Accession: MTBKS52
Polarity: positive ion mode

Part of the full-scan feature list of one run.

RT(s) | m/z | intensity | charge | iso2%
563 | 111.517 | 2.5e1 | - | -
563 | 179.113 | 5.1e0 | - | -
564 | 125.975 | 1.0e1 | - | -
564 | 171.141 | 6.1e0 | - | -
564 | 243.873 | 8.7e0 | - | -
565 | 187.951 | 1.1e1 | - | -
565 | 126.959 | 6.1e0 | - | -
565 | 114.964 | 8.3e0 | - | -
565 | 109.519 | 5.1e0 | - | -
566 | 169.969 | 1.2e1 | - | -
566 | 110.512 | 7.1e0 | - | -
566 | 172.978 | 2.2e1 | - | -
566 | 153.968 | 8.1e0 | - | -
567 | 128.953 | 4.1e1 | - | -
569 | 100.509 | 3.1e1 | - | -
569 | 110.527 | 1.1e1 | - | -
570 | 111.526 | 2.6e1 | - | -
570 | 130.965 | 7.6e1 | - | -
571 | 172.984 | 1.7e1 | - | -
571 | 306.867 | 8.1e0 | - | -
572 | 114.974 | 1.3e1 | - | -
572 | 142.964 | 8.0e0 | - | -
572 | 100.012 | 1.4e1 | - | -
573 | 155.000 | 2.5e1 | - | -
574 | 128.950 | 2.8e1 | - | -
574 | 156.965 | 1.9e1 | - | -
575 | 111.980 | 1.5e1 | - | -
575 | 112.960 | 9.1e0 | - | -
575 | 102.033 | 8.1e0 | - | -
575 | 146.985 | 5.1e0 | - | -
576 | 100.511 | 2.9e1 | - | -
576 | 139.986 | 1.7e1 | - | -
576 | 130.008 | 1.3e1 | - | -
576 | 159.522 | 3.0e0 | - | -
577 | 172.973 | 2.4e1 | - | -
577 | 149.961 | 1.7e1 | - | -
577 | 165.982 | 1.2e1 | - | -
577 | 117.955 | 7.1e0 | - | -
578 | 130.969 | 8.8e1 | - | -
579 | 140.953 | 1.0e1 | - | -
579 | 141.964 | 6.5e1 | - | -
579 | 184.988 | 5.4e1 | - | -
580 | 112.516 | 2.0e1 | - | -
580 | 188.958 | 7.1e0 | - | -
581 | 143.962 | 3.0e1 | - | -
582 | 140.993 | 2.0e1 | - | -
582 | 201.001 | 1.2e1 | - | -
582 | 148.957 | 5.1e0 | - | -
582 | 141.958 | 5.9e1 | - | -
582 | 172.978 | 2.2e1 | - | -
582 | 101.071 | 1.5e1 | - | -
582 | 102.094 | 7.1e0 | - | -
582 | 109.027 | 4.1e0 | - | -
584 | 152.996 | 4.1e0 | - | -
585 | 201.011 | 1.4e1 | - | -
586 | 144.988 | 8.1e0 | - | -
586 | 114.070 | 3.0e0 | - | -
587 | 100.510 | 3.3e1 | - | -
587 | 158.003 | 3.0e1 | - | -
587 | 111.521 | 3.8e1 | - | -
587 | 171.994 | 2.5e1 | - | -
587 | 194.110 | 5.8e0 | - | -
588 | 184.983 | 5.2e1 | - | -
590 | 182.984 | 3.9e1 | - | -
590 | 153.997 | 1.4e1 | - | -
591 | 113.966 | 3.9e1 | - | -
592 | 275.909 | 1.0e1 | - | -
592 | 165.992 | 9.1e0 | - | -
592 | 139.982 | 2.0e1 | - | -
592 | 117.931 | 8.1e0 | - | -
593 | 100.010 | 1.2e1 | - | -
593 | 114.019 | 6.1e0 | - | -
593 | 130.008 | 1.2e1 | - | -
594 | 112.969 | 1.3e1 | - | -
596 | 141.957 | 6.2e1 | - | -
597 | 256.915 | 6.1e0 | - | -
598 | 111.976 | 1.5e1 | - | -
598 | 145.924 | 1.2e1 | - | -
598 | 130.013 | 1.1e1 | - | -
598 | 147.965 | 1.0e1 | - | -
599 | 128.945 | 2.1e1 | - | -
599 | 286.881 | 8.1e0 | - | -
600 | 415.191 | 1.3e1 | - | -
600 | 117.953 | 5.1e0 | - | -
600 | 111.922 | 6.1e0 | - | -
601 | 119.053 | 7.1e0 | - | -
601 | 141.964 | 7.8e1 | - | -
601 | 143.958 | 2.8e1 | - | -
602 | 111.518 | 3.2e1 | - | -
602 | 139.985 | 2.2e1 | - | -
602 | 199.988 | 1.5e1 | - | -
602 | 125.959 | 6.1e0 | - | -
602 | 147.937 | 5.1e0 | - | -
603 | 223.990 | 1.2e1 | - | -
603 | 282.926 | 1.0e1 | - | -
603 | 140.953 | 4.6e0 | - | -
603 | 172.983 | 2.2e1 | - | -
604 | 101.065 | 1.4e1 | - | -
604 | 126.970 | 8.1e0 | - | -
604 | 111.115 | 6.1e0 | - | -
605 | 128.952 | 3.1e1 | - | -
605 | 171.999 | 2.6e1 | - | -
606 | 391.828 | 6.1e0 | - | -
607 | 154.994 | 3.2e1 | - | -
607 | 171.990 | 1.8e1 | - | -
608 | 112.517 | 2.3e1 | - | -
609 | 141.959 | 6.4e1 | - | -
609 | 128.955 | 4.4e1 | - | -
610 | 100.014 | 9.1e0 | - | -
610 | 143.032 | 9.1e0 | - | -
611 | 109.512 | 4.1e0 | - | -
611 | 115.964 | 1.3e1 | - | -
611 | 185.983 | 1.2e1 | - | -
612 | 156.961 | 1.6e1 | - | -
612 | 171.987 | 1.5e1 | - | -
612 | 110.516 | 8.1e0 | - | -
613 | 111.520 | 3.4e1 | - | -
613 | 117.971 | 3.6e0 | - | -
613 | 102.024 | 1.5e1 | - | -
613 | 135.117 | 4.1e0 | - | -
614 | 141.965 | 8.2e1 | - | -
614 | 202.966 | 6.3e0 | - | -
614 | 109.014 | 5.1e0 | - | -
614 | 184.978 | 4.2e1 | - | -
614 | 114.966 | 6.1e0 | - | -
615 | 223.997 | 1.2e1 | - | -
615 | 114.013 | 7.1e0 | - | -
616 | 143.043 | 7.1e0 | - | -
616 | 139.990 | 3.2e1 | - | -
616 | 109.026 | 6.1e0 | - | -
616 | 126.970 | 6.1e0 | - | -
616 | 140.962 | 6.1e0 | - | -
617 | 153.984 | 2.0e1 | - | -
617 | 187.970 | 7.2e0 | - | -
617 | 110.018 | 6.3e1 | - | -
618 | 130.969 | 7.1e1 | - | -
618 | 100.509 | 3.2e1 | - | -
618 | 111.436 | 3.0e0 | - | -
619 | 185.977 | 9.1e0 | - | -
619 | 140.987 | 2.1e1 | - | -
619 | 113.022 | 1.5e1 | - | -
619 | 110.530 | 7.0e0 | - | -
622 | 182.983 | 3.2e1 | - | -
622 | 144.979 | 1.0e1 | - | -
622 | 146.963 | 7.1e0 | - | -
622 | 112.517 | 2.1e1 | - | -
623 | 128.955 | 4.0e1 | - | -
623 | 158.004 | 2.3e1 | - | -
624 | 130.969 | 6.7e1 | - | -
624 | 158.009 | 2.9e1 | - | -
624 | 100.009 | 1.2e1 | - | -
624 | 114.010 | 5.9e0 | - | -
625 | 381.263 | 4.5e1 | - | -
626 | 147.986 | 9.8e0 | - | -
626 | 135.111 | 3.0e0 | - | -
627 | 159.970 | 2.3e1 | - | -
627 | 149.964 | 1.4e1 | - | -
627 | 110.524 | 1.0e1 | - | -
629 | 142.993 | 1.1e1 | - | -
629 | 256.924 | 7.0e0 | - | -
629 | 110.516 | 6.4e0 | - | -
630 | 241.877 | 2.8e1 | - | -
630 | 115.973 | 1.2e1 | - | -
630 | 112.964 | 1.1e1 | - | -
630 | 119.062 | 1.1e1 | - | -
632 | 113.968 | 4.2e1 | - | -
633 | 110.020 | 6.4e1 | - | -
633 | 112.517 | 2.1e1 | - | -
633 | 100.019 | 8.4e0 | - | -
634 | 111.521 | 3.9e1 | - | -
634 | 139.033 | 1.2e1 | - | -
635 | 518.322 | 4.1e1 | - | -
635 | 1048.438 | 3.0e0 | - | -
635 | 172.988 | 1.8e1 | - | -
636 | 141.964 | 6.9e1 | - | -
637 | 184.986 | 5.8e1 | - | -
637 | 113.964 | 4.4e1 | - | -
637 | 139.985 | 3.0e1 | - | -
637 | 172.001 | 2.3e1 | - | -
637 | 165.988 | 1.4e1 | - | -
637 | 101.006 | 7.0e0 | - | -
637 | 234.956 | 5.4e0 | - | -
638 | 172.973 | 2.2e1 | - | -
638 | 100.510 | 3.4e1 | - | -
638 | 145.931 | 9.8e0 | - | -
638 | 109.024 | 6.7e0 | - | -
639 | 114.992 | 5.4e0 | - | -
639 | 143.961 | 3.3e1 | - | -
639 | 158.000 | 2.6e1 | - | -
639 | 100.008 | 1.1e1 | - | -
640 | 156.985 | 1.4e1 | - | -
640 | 110.520 | 1.2e1 | - | -
640 | 129.034 | 7.3e0 | - | -
640 | 128.955 | 3.5e1 | - | -
641 | 154.977 | 1.6e1 | - | -
641 | 115.957 | 1.2e1 | - | -
641 | 147.966 | 1.1e1 | - | -
642 | 110.017 | 6.2e1 | - | -
642 | 259.901 | 5.1e0 | - | -
643 | 111.521 | 3.1e1 | - | -
643 | 100.503 | 2.8e1 | - | -
643 | 145.945 | 1.8e1 | - | -
643 | 169.972 | 1.1e1 | - | -
643 | 137.973 | 5.1e0 | - | -
644 | 241.884 | 3.8e1 | - | -
644 | 101.038 | 6.1e0 | - | -
645 | 160.971 | 7.6e0 | - | -
646 | 182.991 | 3.3e1 | - | -
646 | 143.045 | 4.1e0 | - | -
646 | 101.014 | 3.0e0 | - | -
646 | 112.955 | 9.1e0 | - | -
646 | 186.003 | 5.1e0 | - | -
647 | 110.021 | 6.4e1 | - | -
647 | 149.945 | 6.1e0 | - | -
648 | 100.510 | 4.2e1 | - | -
649 | 128.952 | 2.8e1 | - | -
649 | 144.990 | 7.7e0 | - | -
649 | 238.959 | 4.1e0 | - | -
650 | 111.523 | 4.5e1 | - | -
650 | 143.955 | 3.2e1 | - | -
650 | 115.966 | 1.6e1 | - | -
651 | 100.008 | 1.3e1 | - | -
651 | 109.014 | 5.1e0 | - | -
652 | 282.912 | 1.5e1 | - | -
653 | 112.518 | 2.8e1 | - | -
653 | 171.994 | 2.0e1 | - | -
654 | 112.949 | 6.1e0 | - | -
655 | 184.987 | 6.7e1 | - | -
655 | 144.983 | 1.2e1 | - | -
655 | 128.955 | 2.9e1 | - | -
655 | 154.983 | 2.5e1 | - | -
656 | 151.961 | 6.2e0 | - | -
656 | 110.019 | 6.8e1 | - | -
656 | 413.256 | 4.1e0 | - | -
657 | 130.969 | 5.9e1 | - | -
657 | 213.905 | 3.0e0 | - | -
657 | 111.523 | 4.0e1 | - | -
658 | 139.026 | 1.4e1 | - | -
659 | 101.511 | 6.1e0 | - | -
661 | 110.017 | 6.6e1 | - | -
661 | 129.031 | 9.3e0 | - | -
661 | 112.973 | 8.1e0 | - | -
661 | 112.519 | 2.1e1 | - | -
662 | 114.013 | 8.5e0 | - | -
662 | 157.054 | 3.0e0 | - | -
663 | 115.960 | 1.4e1 | - | -
664 | 113.967 | 3.5e1 | - | -
664 | 110.519 | 1.5e1 | - | -
664 | 184.987 | 8.3e1 | - | -
664 | 159.966 | 2.3e1 | - | -
665 | 242.894 | 6.1e0 | - | -
665 | 143.964 | 3.3e1 | - | -
665 | 155.975 | 5.1e0 | - | -
666 | 100.508 | 4.2e1 | - | -
666 | 149.961 | 1.5e1 | - | -
667 | 141.962 | 8.0e1 | - | -
667 | 160.965 | 7.1e0 | - | -
668 | 100.019 | 9.1e0 | - | -
668 | 408.768 | 4.1e0 | - | -
668 | 110.515 | 1.2e1 | - | -
669 | 113.967 | 4.4e1 | - | -
669 | 159.984 | 1.0e1 | - | -
669 | 111.522 | 4.1e1 | - | -
669 | 117.959 | 9.1e0 | - | -
670 | 182.985 | 4.4e1 | - | -
672 | 140.955 | 9.1e0 | - | -
672 | 102.030 | 8.1e0 | - | -
672 | 109.516 | 5.1e0 | - | -
672 | 139.986 | 3.5e1 | - | -
672 | 169.975 | 1.7e1 | - | -
673 | 110.020 | 6.7e1 | - | -
673 | 101.511 | 7.1e0 | - | -
673 | 184.988 | 7.5e1 | - | -
673 | 113.016 | 2.4e1 | - | -
673 | 101.070 | 1.7e1 | - | -
674 | 143.959 | 4.2e1 | - | -
674 | 125.960 | 7.7e0 | - | -
674 | 153.953 | 7.7e0 | - | -
675 | 125.983 | 7.1e0 | - | -
676 | 223.990 | 2.2e1 | - | -
676 | 101.008 | 5.1e0 | - | -
676 | 100.507 | 3.6e1 | - | -
676 | 130.019 | 1.2e1 | - | -
676 | 101.499 | 6.1e0 | - | -
678 | 102.094 | 7.1e0 | - | -
678 | 110.017 | 5.8e1 | - | -
679 | 130.016 | 1.6e1 | - | -
679 | 113.013 | 2.8e1 | - | -
680 | 101.504 | 7.1e0 | - | -
681 | 284.894 | 1.0e1 | - | -
681 | 176.974 | 6.2e0 | - | -
681 | 154.983 | 2.7e1 | - | -
682 | 140.990 | 2.6e1 | - | -
682 | 117.928 | 4.1e0 | - | -
683 | 145.957 | 2.1e1 | - | -
683 | 165.980 | 1.7e1 | - | -
683 | 187.941 | 8.1e0 | - | -
683 | 111.522 | 4.9e1 | - | -
684 | 154.989 | 2.8e1 | - | -
684 | 124.955 | 8.1e0 | - | -
685 | 141.957 | 6.7e1 | - | -
685 | 522.341 | 1.3e1 | - | -
685 | 112.965 | 1.1e1 | - | -
686 | 128.961 | 2.4e1 | - | -
687 | 110.018 | 6.8e1 | - | -
687 | 113.963 | 2.9e1 | - | -
687 | 159.966 | 1.6e1 | - | -
687 | 108.019 | 7.1e0 | - | -
688 | 100.510 | 4.4e1 | - | -
688 | 110.511 | 5.1e0 | - | -
690 | 130.006 | 1.2e1 | - | -
690 | 313.905 | 7.7e0 | - | -
690 | 130.970 | 5.1e1 | - | -
690 | 102.030 | 1.6e1 | - | -
691 | 141.004 | 1.7e1 | - | -
691 | 100.012 | 1.2e1 | - | -
692 | 153.951 | 8.1e0 | - | -
692 | 151.973 | 4.2e0 | - | -
693 | 142.987 | 1.5e1 | - | -
693 | 111.523 | 5.0e1 | - | -
693 | 286.891 | 1.1e1 | - | -
693 | 147.977 | 7.1e0 | - | -
694 | 139.019 | 1.0e1 | - | -
694 | 109.523 | 6.1e0 | - | -
695 | 102.026 | 1.3e1 | - | -
695 | 100.004 | 1.2e1 | - | -
696 | 100.508 | 4.8e1 | - | -
696 | 139.988 | 4.7e1 | - | -
696 | 101.071 | 1.8e1 | - | -
697 | 113.012 | 2.8e1 | - | -
697 | 165.973 | 1.6e1 | - | -
698 | 129.042 | 1.1e1 | - | -
698 | 112.446 | 4.1e0 | - | -
698 | 112.514 | 2.3e1 | - | -
698 | 153.952 | 8.1e0 | - | -
698 | 151.977 | 6.1e0 | - | -
699 | 113.963 | 2.8e1 | - | -
699 | 100.012 | 1.2e1 | - | -
699 | 102.032 | 1.1e1 | - | -
699 | 178.998 | 5.1e0 | - | -
699 | 520.340 | 5.9e1 | - | -
699 | 158.007 | 2.0e1 | - | -
700 | 141.963 | 8.0e1 | - | -
700 | 149.946 | 1.1e1 | - | -
700 | 154.982 | 4.3e1 | - | -
700 | 139.984 | 3.6e1 | - | -
701 | 139.025 | 1.4e1 | - | -
701 | 144.984 | 9.4e0 | - | -
702 | 137.969 | 1.1e1 | - | -
702 | 117.959 | 8.1e0 | - | -
702 | 124.952 | 6.1e0 | - | -
703 | 130.968 | 3.9e1 | - | -
703 | 101.071 | 2.2e1 | - | -
703 | 223.983 | 3.1e1 | - | -
704 | 169.973 | 1.5e1 | - | -
704 | 100.015 | 1.3e1 | - | -
704 | 496.367 | 9.1e0 | - | -
705 | 415.320 | 6.1e0 | - | -
706 | 141.967 | 7.5e1 | - | -
706 | 128.947 | 2.1e1 | - | -
706 | 313.910 | 1.0e1 | - | -
706 | 130.012 | 9.1e0 | - | -
707 | 113.016 | 3.3e1 | - | -
707 | 101.010 | 7.0e0 | - | -
707 | 163.990 | 5.1e0 | - | -
708 | 184.987 | 8.4e1 | - | -
708 | 140.992 | 2.6e1 | - | -
709 | 125.956 | 8.1e0 | - | -
709 | 112.517 | 2.7e1 | - | -
709 | 115.963 | 1.3e1 | - | -
709 | 112.962 | 1.3e1 | - | -
709 | 152.996 | 4.6e0 | - | -
709 | 111.651 | 3.0e0 | - | -
710 | 182.976 | 6.8e1 | - | -
710 | 112.514 | 2.2e1 | - | -
710 | 142.992 | 1.2e1 | - | -
710 | 108.025 | 8.1e0 | - | -
710 | 151.944 | 6.1e0 | - | -
711 | 184.989 | 8.5e1 | - | -
711 | 111.522 | 5.4e1 | - | -
711 | 139.990 | 3.7e1 | - | -
711 | 467.351 | 6.1e0 | - | -
711 | 253.926 | 6.1e0 | - | -
712 | 128.956 | 2.8e1 | - | -
712 | 110.518 | 1.5e1 | - | -
712 | 117.955 | 6.1e0 | - | -
713 | 276.879 | 5.1e0 | - | -
714 | 113.966 | 4.4e1 | - | -
714 | 380.301 | 5.9e0 | - | -
715 | 335.281 | 2.8e1 | - | -
715 | 169.992 | 8.1e0 | - | -
715 | 271.920 | 3.0e0 | - | -
715 | 102.508 | 1.4e1 | - | -
715 | 370.809 | 4.1e0 | - | -
716 | 101.066 | 2.1e1 | - | -
716 | 149.949 | 1.5e1 | - | -
716 | 152.977 | 7.5e0 | - | -
717 | 313.236 | 5.5e1 | - | -
717 | 196.986 | 5.1e0 | - | -
717 | 119.067 | 4.1e0 | - | -
